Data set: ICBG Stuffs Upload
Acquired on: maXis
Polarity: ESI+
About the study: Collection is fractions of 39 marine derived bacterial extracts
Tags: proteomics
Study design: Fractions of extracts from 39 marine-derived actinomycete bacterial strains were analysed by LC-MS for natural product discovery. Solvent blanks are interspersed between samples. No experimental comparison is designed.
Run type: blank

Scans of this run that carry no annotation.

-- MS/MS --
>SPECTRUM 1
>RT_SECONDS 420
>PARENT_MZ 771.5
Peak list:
159.0 [184]
226.9 [141]
229.0 [177]
230.1 [127]
245.0 [137]
251.1 [174]
331.2 [114]
349.2 [130]
372.6 [171]
379.2 [187]
398.0 [194]
412.8 [151]
416.8 [114]
430.9 [110]
463.3 [124]
500.5 [137]
501.2 [127]
508.1 [107]
531.2 [157]
571.1 [107]
586.9 [130]
618.1 [114]
631.0 [147]
640.5 [147]
685.4 [157]
695.4 [110]
699.8 [110]
771.5 [1000]

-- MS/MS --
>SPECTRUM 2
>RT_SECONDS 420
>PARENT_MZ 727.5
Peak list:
121.1 [361]
171.1 [354]
180.1 [264]
184.1 [306]
274.9 [319]
287.1 [278]
287.2 [264]
310.4 [278]
345.2 [285]
371.2 [299]
397.2 [264]
452.8 [361]
459.4 [250]
482.8 [250]
501.3 [278]
502.3 [250]
511.4 [382]
527.2 [326]
535.8 [326]
594.8 [347]
641.3 [486]
686.5 [312]
716.6 [285]
719.3 [271]
724.2 [333]
727.1 [264]
727.5 [1000]
727.6 [306]

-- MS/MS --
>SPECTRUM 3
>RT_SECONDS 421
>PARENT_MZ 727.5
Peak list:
155.1 [102]
200.1 [119]
211.1 [123]
244.1 [90]
257.1 [109]
318.2 [92]
360.2 [82]
362.9 [77]
386.8 [80]
416.2 [111]
427.3 [80]
435.2 [77]
463.2 [92]
465.3 [87]
480.8 [90]
483.3 [189]
496.6 [85]
519.8 [87]
549.1 [80]
557.8 [107]
565.5 [111]
572.1 [94]
642.4 [94]
685.5 [94]
709.4 [111]
727.5 [1000]
727.6 [82]
727.7 [145]

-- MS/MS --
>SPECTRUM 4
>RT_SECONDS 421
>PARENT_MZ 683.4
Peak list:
99.0 [167]
132.1 [121]
186.1 [105]
213.1 [111]
227.0 [115]
251.9 [177]
259.9 [118]
349.3 [115]
403.2 [128]
404.8 [171]
415.2 [134]
417.9 [108]
419.0 [128]
419.2 [144]
426.8 [118]
433.2 [125]
441.3 [111]
487.3 [141]
510.8 [121]
520.8 [134]
547.4 [164]
557.3 [134]
566.8 [177]
597.3 [128]
611.3 [138]
646.3 [174]
683.4 [1000]
683.5 [151]

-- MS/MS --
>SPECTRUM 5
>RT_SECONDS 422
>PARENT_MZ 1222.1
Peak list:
67.4 [244]
210.9 [150]
217.4 [181]
263.1 [197]
287.9 [176]
301.1 [1000]
301.5 [228]
302.1 [187]
302.1 [684]
302.2 [197]
303.2 [155]
370.5 [155]
563.4 [150]
563.4 [155]
640.8 [114]
685.4 [114]
692.1 [228]
727.7 [145]
772.1 [119]
812.8 [181]
858.1 [192]
956.7 [187]
969.2 [285]
996.7 [171]
1016.6 [124]
1027.6 [171]
1047.1 [166]
1130.5 [135]

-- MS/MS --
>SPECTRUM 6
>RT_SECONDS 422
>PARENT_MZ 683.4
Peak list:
97.2 [67]
154.6 [62]
168.9 [82]
177.1 [61]
199.1 [61]
212.9 [61]
213.1 [96]
215.1 [78]
253.0 [70]
293.2 [62]
333.2 [76]
342.2 [65]
371.1 [71]
375.2 [64]
381.3 [64]
381.9 [70]
383.2 [71]
403.2 [85]
404.1 [93]
506.8 [68]
517.7 [70]
568.3 [61]
586.4 [78]
597.3 [73]
611.3 [71]
654.4 [78]
683.4 [1000]
683.5 [98]

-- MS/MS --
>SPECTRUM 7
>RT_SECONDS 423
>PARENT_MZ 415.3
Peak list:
163.0 [216]
197.3 [70]
227.1 [95]
234.9 [168]
254.4 [88]
299.2 [161]
302.1 [135]
302.9 [165]
303.9 [179]
306.9 [135]
309.2 [114]
333.4 [40]
333.5 [77]
337.2 [198]
397.2 [117]
412.3 [168]
415.2 [187]
415.3 [1000]

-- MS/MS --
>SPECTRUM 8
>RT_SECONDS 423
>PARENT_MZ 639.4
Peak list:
111.0 [266]
127.0 [246]
135.0 [176]
137.1 [191]
186.1 [176]
215.1 [181]
229.0 [191]
229.1 [241]
284.3 [292]
287.1 [211]
289.7 [186]
322.9 [221]
329.2 [236]
345.1 [206]
392.9 [186]
430.8 [201]
438.8 [276]
445.8 [176]
499.8 [191]
552.3 [211]
553.3 [281]
561.5 [186]
569.3 [191]
606.9 [216]
626.4 [206]
637.4 [201]
639.4 [1000]
639.5 [352]

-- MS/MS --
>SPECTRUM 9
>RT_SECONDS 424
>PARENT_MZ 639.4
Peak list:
119.0 [89]
125.0 [162]
141.0 [108]
169.1 [87]
170.1 [89]
171.1 [101]
173.1 [108]
179.1 [89]
199.1 [87]
237.1 [110]
246.1 [103]
298.1 [110]
301.1 [94]
303.1 [169]
304.1 [91]
340.2 [103]
360.9 [105]
371.2 [89]
375.2 [105]
389.2 [87]
391.2 [145]
480.8 [98]
545.8 [124]
553.3 [178]
639.3 [98]
639.4 [1000]
639.5 [150]
639.6 [89]

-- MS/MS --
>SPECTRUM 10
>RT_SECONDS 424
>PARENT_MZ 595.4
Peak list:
111.0 [160]
127.9 [137]
159.0 [137]
230.1 [190]
244.1 [133]
249.3 [125]
276.1 [118]
288.9 [179]
304.2 [160]
334.2 [163]
341.3 [118]
376.2 [133]
379.1 [137]
398.9 [125]
419.5 [137]
456.3 [148]
500.4 [125]
509.3 [141]
510.3 [145]
521.4 [148]
521.6 [156]
523.3 [167]
584.9 [122]
590.8 [122]
593.4 [175]
593.5 [122]
595.4 [1000]
595.5 [167]

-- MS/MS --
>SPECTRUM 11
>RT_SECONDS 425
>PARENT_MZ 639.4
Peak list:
159.0 [161]
161.1 [193]
165.1 [133]
171.1 [177]
184.1 [157]
187.1 [157]
197.1 [197]
261.1 [153]
271.2 [149]
306.9 [173]
331.1 [201]
348.2 [217]
371.2 [185]
372.2 [145]
400.5 [213]
419.2 [137]
460.8 [137]
479.0 [145]
541.4 [149]
554.3 [161]
569.3 [161]
602.9 [165]
604.3 [153]
615.7 [217]
637.4 [137]
639.2 [161]
639.3 [137]
639.4 [1000]

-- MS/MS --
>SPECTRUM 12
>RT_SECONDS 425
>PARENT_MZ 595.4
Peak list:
68.0 [75]
80.2 [87]
127.0 [80]
139.1 [71]
156.1 [89]
163.8 [111]
176.1 [82]
184.1 [92]
185.1 [71]
220.9 [80]
223.7 [77]
230.1 [77]
287.1 [68]
301.4 [68]
308.3 [71]
313.2 [90]
326.9 [73]
332.2 [70]
335.2 [68]
347.2 [103]
382.9 [94]
423.3 [96]
509.3 [125]
509.4 [104]
510.3 [71]
533.4 [80]
592.3 [82]
595.4 [1000]

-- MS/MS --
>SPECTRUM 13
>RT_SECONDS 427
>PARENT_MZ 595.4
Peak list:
110.8 [110]
121.1 [112]
127.0 [110]
129.0 [103]
142.1 [100]
143.1 [119]
148.2 [87]
155.1 [123]
159.0 [107]
199.1 [91]
218.9 [87]
259.1 [160]
263.2 [94]
331.2 [100]
337.2 [105]
366.1 [91]
381.2 [110]
464.3 [107]
467.2 [94]
500.8 [105]
502.8 [98]
509.3 [185]
510.3 [183]
557.8 [105]
563.9 [105]
575.4 [100]
595.3 [89]
595.4 [1000]

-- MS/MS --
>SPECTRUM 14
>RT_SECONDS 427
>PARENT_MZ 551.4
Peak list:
73.3 [121]
113.0 [95]
127.0 [97]
136.1 [134]
162.9 [92]
164.1 [90]
171.1 [121]
179.1 [80]
184.0 [95]
201.1 [99]
234.9 [99]
236.1 [87]
246.1 [83]
257.9 [83]
285.4 [136]
298.9 [90]
303.2 [92]
304.1 [97]
318.9 [121]
331.2 [90]
419.3 [90]
448.6 [97]
465.2 [80]
466.3 [119]
491.3 [107]
549.4 [80]
551.0 [92]
551.4 [1000]

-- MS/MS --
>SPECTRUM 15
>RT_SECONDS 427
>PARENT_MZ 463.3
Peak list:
159.0 [342]
168.1 [120]
179.0 [253]
179.2 [285]
195.1 [323]
199.1 [247]
220.9 [184]
227.1 [95]
234.9 [291]
247.2 [310]
264.1 [190]
301.8 [272]
304.2 [171]
305.2 [203]
328.9 [196]
337.1 [279]
373.2 [234]
401.2 [240]
407.7 [127]
420.1 [139]
426.2 [253]
435.2 [228]
442.3 [247]
457.2 [171]
460.3 [127]
461.3 [228]
463.3 [1000]
463.4 [253]

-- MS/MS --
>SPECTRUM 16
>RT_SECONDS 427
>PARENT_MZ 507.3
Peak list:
56.1 [171]
94.4 [208]
123.0 [157]
155.1 [185]
171.1 [185]
173.1 [139]
193.1 [204]
213.1 [171]
220.9 [167]
229.1 [181]
251.1 [134]
293.0 [148]
293.2 [171]
299.0 [218]
309.7 [144]
321.2 [144]
343.1 [218]
372.0 [208]
372.2 [222]
394.8 [194]
447.3 [301]
450.2 [208]
467.3 [236]
500.9 [157]
505.3 [144]
505.3 [333]
507.3 [1000]
507.4 [194]

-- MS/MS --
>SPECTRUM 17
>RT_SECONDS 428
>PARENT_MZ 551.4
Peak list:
67.6 [119]
109.1 [102]
116.2 [98]
137.1 [106]
141.1 [94]
156.1 [111]
171.1 [98]
196.9 [98]
199.1 [109]
215.1 [106]
227.9 [86]
287.1 [90]
323.2 [96]
325.2 [96]
355.2 [98]
365.5 [148]
373.2 [92]
375.2 [90]
426.2 [90]
444.4 [86]
466.3 [125]
519.3 [90]
532.5 [100]
548.4 [86]
549.3 [142]
551.1 [123]
551.1 [94]
551.4 [1000]

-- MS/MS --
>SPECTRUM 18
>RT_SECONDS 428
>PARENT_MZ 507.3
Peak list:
54.8 [95]
56.2 [95]
79.4 [101]
103.7 [103]
107.1 [95]
111.0 [101]
112.0 [101]
142.1 [107]
155.1 [122]
183.1 [107]
184.1 [99]
188.1 [92]
221.1 [86]
230.1 [95]
257.0 [103]
259.9 [95]
371.2 [99]
384.8 [109]
415.2 [101]
419.2 [111]
420.8 [86]
472.8 [101]
475.8 [92]
477.4 [101]
502.9 [95]
505.3 [105]
507.3 [1000]
507.4 [97]

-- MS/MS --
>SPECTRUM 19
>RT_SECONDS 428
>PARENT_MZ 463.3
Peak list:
67.2 [94]
124.1 [123]
129.0 [155]
142.0 [103]
142.1 [235]
156.1 [139]
162.7 [155]
193.0 [129]
195.1 [148]
228.9 [123]
230.1 [168]
249.1 [103]
255.0 [139]
262.7 [184]
262.9 [135]
265.1 [106]
281.0 [97]
309.0 [106]
337.2 [129]
377.2 [119]
384.2 [145]
387.2 [126]
398.2 [126]
408.3 [139]
461.3 [113]
461.3 [119]
463.3 [1000]
463.4 [158]

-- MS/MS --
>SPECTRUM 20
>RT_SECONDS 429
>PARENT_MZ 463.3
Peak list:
63.9 [113]
98.0 [80]
103.7 [76]
146.0 [98]
146.5 [102]
156.3 [85]
171.1 [76]
186.1 [172]
193.0 [87]
193.1 [104]
215.1 [93]
221.1 [98]
222.3 [85]
229.1 [80]
249.2 [89]
293.2 [95]
306.7 [82]
337.2 [147]
369.9 [78]
377.2 [232]
378.2 [96]
391.2 [102]
417.2 [82]
419.2 [85]
424.2 [80]
425.5 [100]
463.2 [83]
463.3 [1000]

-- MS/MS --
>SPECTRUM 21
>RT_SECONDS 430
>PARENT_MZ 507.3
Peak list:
53.2 [98]
88.2 [86]
117.2 [71]
155.1 [102]
155.1 [84]
207.1 [93]
227.1 [73]
230.1 [95]
234.5 [80]
261.1 [84]
308.9 [82]
312.6 [91]
321.0 [82]
342.9 [75]
351.0 [100]
359.2 [75]
381.2 [76]
382.2 [89]
417.4 [115]
421.2 [173]
450.4 [76]
475.3 [107]
477.3 [69]
477.9 [75]
504.2 [69]
505.3 [89]
505.3 [69]
507.3 [1000]

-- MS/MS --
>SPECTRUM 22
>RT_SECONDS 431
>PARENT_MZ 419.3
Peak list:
75.4 [41]
104.6 [43]
107.3 [47]
112.0 [45]
124.1 [56]
142.1 [56]
144.0 [57]
155.1 [43]
171.1 [48]
177.1 [54]
191.6 [42]
193.3 [45]
228.5 [40]
230.9 [43]
255.0 [48]
282.9 [45]
294.1 [45]
295.1 [52]
297.2 [41]
302.9 [41]
312.1 [47]
333.2 [112]
334.2 [42]
339.0 [42]
347.3 [49]
353.2 [53]
417.3 [44]
419.3 [1000]

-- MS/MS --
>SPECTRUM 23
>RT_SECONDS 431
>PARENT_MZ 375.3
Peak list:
98.8 [272]
123.7 [233]
132.9 [233]
148.2 [56]
157.1 [639]
222.9 [189]
248.1 [167]
249.1 [283]
250.1 [167]
261.1 [222]
264.6 [172]
303.8 [189]
312.2 [217]
341.1 [144]
360.2 [122]
375.2 [178]
375.2 [1000]
375.4 [89]

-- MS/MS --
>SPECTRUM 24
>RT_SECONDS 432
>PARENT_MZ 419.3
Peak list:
110.3 [151]
155.1 [170]
162.9 [136]
171.1 [196]
179.1 [162]
187.1 [162]
205.1 [136]
206.9 [148]
222.9 [114]
228.3 [133]
230.9 [162]
242.9 [118]
279.8 [155]
293.1 [159]
296.9 [125]
299.9 [148]
320.9 [133]
333.2 [151]
333.2 [148]
338.1 [196]
355.1 [129]
371.2 [122]
377.2 [170]
417.2 [177]
417.3 [125]
419.3 [1000]
419.3 [196]
419.4 [232]

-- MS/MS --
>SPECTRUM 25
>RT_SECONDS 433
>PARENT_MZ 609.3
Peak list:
135.0 [150]
177.1 [132]
203.1 [111]
209.1 [120]
225.0 [106]
233.6 [103]
249.0 [135]
279.1 [103]
322.9 [106]
337.2 [123]
339.2 [132]
343.1 [91]
343.2 [114]
346.1 [109]
355.3 [94]
361.2 [141]
371.3 [100]
396.8 [91]
405.2 [111]
420.9 [94]
547.0 [126]
548.4 [103]
558.1 [123]
607.4 [97]
607.5 [126]
609.3 [1000]
609.5 [111]
609.7 [188]

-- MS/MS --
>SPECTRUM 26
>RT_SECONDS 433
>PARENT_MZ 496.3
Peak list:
98.4 [273]
137.1 [242]
159.0 [194]
163.2 [260]
190.0 [224]
213.1 [146]
220.9 [273]
224.9 [146]
226.9 [194]
248.1 [200]
250.2 [260]
254.1 [206]
261.1 [279]
263.1 [188]
265.1 [267]
303.2 [212]
314.9 [236]
327.1 [236]
340.3 [339]
349.1 [139]
350.7 [267]
365.3 [255]
367.2 [200]
368.8 [133]
403.2 [200]
405.2 [255]
411.9 [194]
496.3 [1000]

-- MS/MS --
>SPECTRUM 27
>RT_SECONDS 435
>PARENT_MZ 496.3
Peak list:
137.1 [249]
154.5 [267]
159.0 [448]
159.0 [242]
174.1 [218]
224.1 [260]
227.0 [242]
242.9 [218]
249.2 [255]
263.9 [212]
265.1 [206]
267.1 [176]
277.6 [151]
283.3 [230]
285.1 [303]
290.9 [321]
302.1 [188]
303.1 [212]
311.3 [188]
327.2 [260]
327.2 [188]
357.1 [158]
363.3 [194]
412.9 [188]
431.4 [206]
448.3 [194]
482.8 [188]
496.3 [1000]

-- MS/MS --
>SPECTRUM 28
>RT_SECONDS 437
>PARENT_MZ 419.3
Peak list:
63.5 [62]
78.1 [62]
111.2 [31]
169.0 [213]
209.1 [269]
215.1 [288]
216.2 [225]
222.9 [288]
224.9 [262]
233.1 [363]
236.8 [300]
263.1 [256]
263.2 [181]
289.1 [238]
293.1 [300]
319.9 [194]
321.1 [194]
323.2 [181]
333.2 [219]
415.3 [275]
419.2 [200]
419.3 [1000]

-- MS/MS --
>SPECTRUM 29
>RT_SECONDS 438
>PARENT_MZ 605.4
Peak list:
50.0 [248]
104.1 [296]
153.4 [272]
167.1 [360]
222.1 [296]
246.9 [264]
265.1 [272]
279.1 [248]
298.4 [328]
303.1 [208]
314.9 [304]
331.9 [408]
358.2 [280]
371.2 [216]
382.8 [224]
391.3 [304]
403.3 [312]
420.9 [320]
464.8 [264]
537.3 [184]
537.3 [280]
544.6 [184]
547.1 [408]
565.3 [264]
602.6 [368]
603.5 [264]
605.4 [1000]
605.4 [664]

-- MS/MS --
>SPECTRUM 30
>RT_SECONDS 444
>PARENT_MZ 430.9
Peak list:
158.8 [313]
159.0 [665]
204.8 [184]
226.1 [251]
226.9 [184]
227.0 [184]
236.4 [162]
285.1 [257]
297.9 [123]
301.1 [173]
317.3 [140]
343.3 [229]
345.3 [89]
345.3 [140]
347.2 [207]
361.3 [190]
369.0 [168]
391.2 [235]
405.2 [257]
424.6 [50]
429.2 [291]
429.3 [1000]
430.6 [45]
431.3 [207]

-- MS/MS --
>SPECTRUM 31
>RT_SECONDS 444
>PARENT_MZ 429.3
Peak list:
159.0 [255]
164.9 [76]
207.4 [160]
249.2 [156]
268.6 [141]
269.9 [76]
270.7 [184]
299.2 [189]
338.5 [212]
338.5 [42]
339.3 [113]
340.2 [175]
351.8 [132]
371.2 [179]
374.3 [160]
419.3 [307]
422.5 [160]
429.3 [1000]

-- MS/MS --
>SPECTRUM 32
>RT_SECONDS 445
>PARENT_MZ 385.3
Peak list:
105.1 [172]
123.0 [57]
139.0 [256]
150.2 [75]
221.9 [132]
265.2 [211]
291.1 [106]
324.3 [137]
340.4 [123]
340.8 [194]
343.1 [198]
379.9 [97]
383.3 [203]
385.2 [70]
385.3 [1000]
385.4 [53]

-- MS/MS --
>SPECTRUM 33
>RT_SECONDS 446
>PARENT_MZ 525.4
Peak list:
116.2 [338]
126.9 [255]
151.0 [283]
153.1 [283]
169.1 [303]
251.2 [310]
252.9 [166]
261.1 [297]
315.2 [283]
322.9 [221]
344.8 [234]
371.2 [159]
385.2 [179]
448.3 [276]
493.3 [166]
496.1 [317]
498.3 [110]
508.2 [276]
518.0 [172]
522.4 [207]
523.3 [241]
525.0 [76]
525.3 [117]
525.3 [1000]
525.4 [103]
525.5 [186]

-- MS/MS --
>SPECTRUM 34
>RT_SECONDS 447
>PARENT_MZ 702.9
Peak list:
112.1 [181]
134.2 [215]
135.0 [287]
135.8 [169]
159.0 [190]
184.1 [198]
224.9 [165]
226.9 [1000]
231.1 [156]
284.9 [148]
331.2 [148]
335.2 [194]
336.3 [148]
362.3 [181]
362.9 [177]
371.2 [181]
385.2 [245]
420.3 [186]
549.3 [181]
571.1 [173]
592.7 [152]
610.1 [152]
635.4 [148]
641.5 [156]
644.7 [169]
681.4 [148]
699.5 [148]
700.4 [198]

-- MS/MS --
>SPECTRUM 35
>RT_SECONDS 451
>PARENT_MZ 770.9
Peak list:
85.4 [301]
155.1 [368]
159.0 [308]
160.0 [301]
227.0 [1000]
228.0 [271]
235.1 [406]
261.1 [353]
276.2 [376]
362.9 [316]
363.9 [353]
370.8 [286]
372.2 [376]
418.9 [293]
453.8 [338]
473.3 [353]
499.3 [384]
520.8 [308]
543.5 [278]
543.8 [338]
559.4 [338]
613.1 [308]
624.8 [316]
624.9 [271]
629.1 [331]
750.8 [361]
767.2 [384]
770.9 [271]

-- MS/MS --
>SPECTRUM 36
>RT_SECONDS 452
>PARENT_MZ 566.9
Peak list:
68.0 [491]
115.9 [368]
133.1 [290]
134.8 [246]
135.1 [298]
154.1 [377]
159.0 [702]
227.0 [1000]
236.1 [351]
252.9 [254]
267.1 [324]
333.2 [456]
337.2 [263]
343.5 [324]
363.3 [263]
395.8 [368]
401.3 [316]
404.9 [237]
426.8 [246]
543.1 [500]
546.4 [307]
563.4 [281]
564.0 [342]
564.4 [351]
564.5 [351]
565.3 [324]
565.3 [623]
565.4 [281]

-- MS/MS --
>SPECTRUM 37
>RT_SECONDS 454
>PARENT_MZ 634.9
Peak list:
91.0 [214]
159.0 [711]
179.6 [191]
195.1 [214]
222.9 [231]
227.0 [1000]
227.0 [202]
242.2 [231]
275.2 [185]
320.9 [208]
335.2 [295]
338.1 [202]
362.8 [277]
365.2 [179]
387.3 [277]
390.8 [231]
392.2 [260]
394.0 [214]
409.2 [202]
459.2 [208]
464.9 [208]
494.1 [179]
502.8 [231]
509.8 [277]
519.4 [179]
558.0 [225]
613.6 [214]
632.3 [191]

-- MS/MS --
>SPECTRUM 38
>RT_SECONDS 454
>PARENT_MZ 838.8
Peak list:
159.0 [450]
173.1 [324]
226.9 [1000]
227.0 [258]
227.9 [338]
250.2 [377]
264.2 [265]
275.2 [252]
292.9 [271]
294.9 [265]
331.2 [397]
353.2 [292]
362.9 [292]
391.2 [371]
403.3 [258]
427.2 [265]
496.8 [417]
507.4 [298]
511.2 [311]
516.8 [285]
530.8 [292]
683.2 [298]
692.4 [311]
698.1 [305]
752.6 [311]
811.7 [411]
818.2 [278]
836.6 [278]

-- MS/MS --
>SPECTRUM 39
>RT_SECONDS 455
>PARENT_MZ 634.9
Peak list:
57.1 [323]
58.9 [394]
82.9 [303]
134.8 [239]
143.1 [258]
149.1 [252]
159.0 [703]
227.0 [1000]
227.0 [277]
277.1 [277]
322.9 [226]
323.1 [245]
350.2 [194]
350.9 [316]
354.3 [284]
362.9 [284]
425.7 [284]
430.3 [329]
460.2 [245]
518.8 [219]
543.8 [239]
544.5 [239]
569.5 [219]
598.4 [252]
598.9 [297]
631.5 [239]
632.4 [310]
634.9 [245]

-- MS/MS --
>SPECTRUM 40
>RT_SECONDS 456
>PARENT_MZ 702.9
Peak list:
84.1 [218]
109.1 [246]
111.1 [240]
121.1 [279]
159.0 [525]
184.1 [246]
205.1 [268]
226.4 [190]
226.9 [1000]
240.9 [218]
243.9 [229]
245.0 [212]
263.1 [190]
353.2 [285]
362.9 [218]
373.2 [212]
374.3 [224]
456.9 [279]
484.3 [274]
517.2 [201]
531.3 [201]
643.4 [212]
651.4 [251]
659.3 [190]
677.4 [246]
699.5 [212]
700.0 [251]
700.3 [235]

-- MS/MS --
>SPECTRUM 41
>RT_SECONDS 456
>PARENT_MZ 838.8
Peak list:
144.9 [129]
159.0 [240]
165.1 [174]
226.9 [1000]
228.0 [115]
242.9 [132]
281.1 [146]
291.2 [139]
295.0 [230]
305.1 [115]
306.2 [157]
362.9 [181]
430.9 [136]
432.8 [125]
457.3 [136]
475.3 [118]
555.3 [122]
557.5 [164]
564.5 [129]
564.8 [129]
584.7 [115]
585.5 [150]
587.4 [171]
589.1 [125]
611.3 [129]
667.8 [136]
724.7 [143]
836.6 [164]

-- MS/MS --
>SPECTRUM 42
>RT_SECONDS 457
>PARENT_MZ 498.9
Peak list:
140.1 [318]
159.0 [636]
167.2 [155]
170.4 [382]
181.1 [373]
190.1 [491]
204.9 [391]
226.8 [282]
227.0 [1000]
230.9 [364]
243.1 [400]
268.9 [345]
271.9 [400]
313.1 [273]
340.9 [354]
346.0 [291]
355.2 [282]
371.1 [446]
388.2 [227]
413.3 [300]
423.2 [373]
467.3 [273]
467.5 [100]
467.8 [455]
480.3 [309]
496.2 [245]
496.3 [746]
497.3 [354]

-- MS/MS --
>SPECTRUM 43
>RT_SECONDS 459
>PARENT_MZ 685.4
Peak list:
53.2 [268]
121.1 [179]
135.0 [298]
216.1 [173]
230.9 [226]
298.9 [214]
337.2 [190]
351.2 [220]
354.2 [226]
402.4 [244]
431.3 [244]
463.3 [262]
471.1 [274]
487.3 [322]
509.2 [185]
510.3 [202]
552.4 [226]
578.8 [262]
595.0 [238]
627.9 [220]
659.8 [220]
674.1 [232]
683.4 [202]
683.6 [208]
683.6 [405]
685.4 [280]
685.4 [1000]
685.5 [238]

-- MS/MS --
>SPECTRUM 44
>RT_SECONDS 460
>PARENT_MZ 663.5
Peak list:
98.3 [877]
129.0 [755]
153.1 [667]
171.1 [649]
180.4 [1000]
184.9 [702]
227.0 [632]
241.4 [737]
252.9 [685]
273.1 [649]
278.0 [895]
291.1 [860]
320.8 [632]
323.9 [790]
324.9 [719]
331.2 [685]
368.9 [667]
391.7 [808]
435.3 [930]
447.9 [772]
495.3 [755]
551.3 [649]
607.4 [719]
626.9 [825]
631.9 [860]
652.8 [685]
659.8 [755]
663.5 [702]

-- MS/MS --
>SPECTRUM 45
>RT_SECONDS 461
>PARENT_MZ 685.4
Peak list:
109.1 [191]
137.1 [268]
159.0 [168]
175.0 [214]
233.1 [218]
241.1 [286]
247.1 [232]
249.1 [218]
251.1 [214]
271.0 [223]
288.9 [205]
299.2 [209]
307.2 [168]
329.1 [245]
348.0 [205]
362.9 [218]
375.2 [164]
391.2 [195]
427.3 [195]
430.8 [205]
442.1 [186]
551.2 [236]
583.5 [191]
609.3 [182]
637.5 [168]
662.4 [195]
683.6 [195]
685.4 [1000]

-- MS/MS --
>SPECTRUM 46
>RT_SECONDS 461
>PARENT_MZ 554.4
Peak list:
109.9 [205]
135.1 [263]
135.1 [257]
146.0 [269]
159.0 [228]
162.1 [292]
195.1 [211]
209.1 [298]
211.4 [187]
211.5 [199]
235.1 [246]
240.9 [222]
253.2 [228]
269.0 [216]
291.2 [281]
391.9 [287]
392.8 [181]
400.3 [298]
405.8 [164]
443.3 [257]
452.4 [193]
460.8 [175]
476.3 [175]
483.4 [181]
500.8 [216]
517.5 [228]
551.6 [216]
554.4 [1000]

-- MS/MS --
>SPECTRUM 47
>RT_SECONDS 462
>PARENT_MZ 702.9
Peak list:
99.0 [204]
121.1 [196]
123.0 [166]
135.1 [208]
146.0 [174]
159.0 [400]
160.0 [234]
160.0 [196]
168.3 [174]
181.0 [226]
184.9 [183]
217.1 [208]
227.0 [1000]
228.0 [221]
249.1 [187]
293.1 [217]
337.2 [179]
358.2 [170]
362.9 [166]
371.2 [200]
371.4 [170]
416.4 [187]
441.4 [170]
487.3 [170]
529.4 [187]
541.4 [174]
609.4 [204]
669.4 [226]

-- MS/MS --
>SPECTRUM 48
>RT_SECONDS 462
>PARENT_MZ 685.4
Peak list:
83.5 [155]
135.1 [144]
137.1 [182]
141.0 [144]
201.3 [170]
202.4 [148]
235.2 [201]
244.1 [193]
255.1 [151]
256.1 [155]
307.2 [159]
311.2 [182]
345.7 [159]
359.2 [159]
385.2 [151]
420.9 [155]
491.2 [159]
515.0 [212]
524.3 [170]
547.4 [151]
555.4 [159]
614.0 [174]
621.5 [227]
670.4 [163]
683.5 [212]
685.4 [1000]
685.5 [231]
685.7 [250]

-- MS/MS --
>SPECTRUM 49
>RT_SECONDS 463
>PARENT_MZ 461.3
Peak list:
150.1 [511]
151.1 [522]
154.1 [544]
177.0 [500]
193.1 [433]
199.1 [478]
211.6 [378]
275.2 [489]
287.2 [478]
301.2 [433]
306.1 [300]
335.2 [478]
335.3 [289]
345.3 [478]
348.3 [411]
373.2 [344]
373.3 [411]
375.2 [467]
402.9 [333]
403.3 [333]
410.3 [311]
420.9 [444]
437.0 [411]
459.3 [667]
459.4 [367]
461.2 [578]
461.3 [344]
461.3 [1000]

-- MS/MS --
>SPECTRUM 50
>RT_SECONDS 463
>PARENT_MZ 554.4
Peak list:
50.2 [384]
133.0 [256]
181.0 [301]
184.1 [323]
184.9 [286]
222.9 [286]
223.1 [308]
227.0 [459]
235.1 [278]
249.3 [286]
274.9 [308]
299.4 [301]
311.1 [241]
324.9 [256]
351.2 [286]
353.2 [444]
353.8 [398]
383.6 [436]
397.0 [233]
444.8 [226]
463.3 [226]
485.2 [256]
495.3 [331]
551.4 [391]
551.6 [338]
552.4 [451]
554.3 [233]
554.4 [1000]

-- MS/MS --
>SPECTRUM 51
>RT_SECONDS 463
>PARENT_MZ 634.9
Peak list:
147.1 [280]
159.0 [743]
164.1 [297]
179.2 [217]
188.6 [314]
189.1 [263]
191.0 [229]
213.0 [297]
221.1 [286]
227.0 [1000]
311.2 [263]
335.2 [223]
343.1 [229]
352.8 [286]
364.3 [326]
371.2 [240]
382.9 [257]
390.3 [234]
413.3 [229]
418.8 [297]
439.7 [257]
450.1 [280]
452.8 [223]
609.8 [417]
610.0 [269]
623.1 [234]
633.2 [240]
634.8 [491]
